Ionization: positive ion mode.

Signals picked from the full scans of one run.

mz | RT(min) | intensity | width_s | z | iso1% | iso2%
716.683 | 17.44 | 6.3e1 | 4 | - | - | -
663.655 | 17.44 | 5.6e1 | 4 | - | - | -
556.576 | 17.44 | 4.4e1 | 6 | - | - | -
695.479 | 17.44 | 3.4e1 | 4 | - | - | -
399.306 | 17.44 | 3.1e1 | 8 | - | - | -
482.468 | 17.44 | 2.7e1 | 4 | - | - | -
945.806 | 17.44 | 2.2e1 | 4 | - | - | -
503.431 | 17.44 | 1.4e1 | 7 | - | - | -
560.510 | 17.44 | 6.2e1 | 2 | - | - | -
651.635 | 17.44 | 6.0e1 | 7 | - | - | -
570.596 | 17.44 | 4.2e1 | 3 | - | - | -
709.529 | 17.44 | 3.9e1 | 4 | - | - | -
721.572 | 17.44 | 3.8e1 | 4 | - | - | -
443.323 | 17.44 | 2.7e1 | 4 | - | - | -
546.497 | 17.45 | 6.1e1 | 6 | - | - | -
542.548 | 17.45 | 4.3e1 | 8 | - | - | -
338.336 | 17.45 | 3.4e1 | 9 | - | - | -
355.279 | 17.45 | 1.8e1 | 6 | - | - | -
868.795 | 17.45 | 1.1e1 | 4 | - | - | -
666.683 | 17.46 | 6.6e1 | 6 | - | - | -
700.655 | 17.46 | 6.3e1 | 8 | - | - | -
553.544 | 17.46 | 6.3e1 | 10 | - | - | -
642.595 | 17.46 | 5.8e1 | 2 | - | - | -
551.523 | 17.46 | 5.7e1 | 7 | - | - | -
537.900 | 17.46 | 3.0e1 | 7 | - | - | -
533.478 | 17.46 | 2.6e1 | 3 | - | - | -
517.438 | 17.46 | 2.5e1 | 4 | - | - | -
466.440 | 17.46 | 2.0e1 | 7 | - | - | -
687.427 | 17.46 | 2.0e1 | 6 | - | - | -
583.873 | 17.46 | 1.9e1 | 5 | - | - | -
643.579 | 17.47 | 5.6e1 | 18 | - | - | -
684.615 | 17.47 | 4.7e1 | 7 | - | - | -
129.987 | 17.47 | 3.4e1 | 27 | - | - | -
787.816 | 17.47 | 2.4e1 | 5 | - | - | -
634.866 | 17.48 | 6.0e1 | 21 | - | - | -
586.519 | 17.48 | 5.3e1 | 16 | - | - | -
689.674 | 17.48 | 4.0e1 | 11 | - | - | -
519.462 | 17.48 | 2.8e1 | 4 | - | - | -
107.967 | 17.48 | 1.7e1 | 9 | - | - | -
496.478 | 17.49 | 5.5e1 | 10 | - | - | -
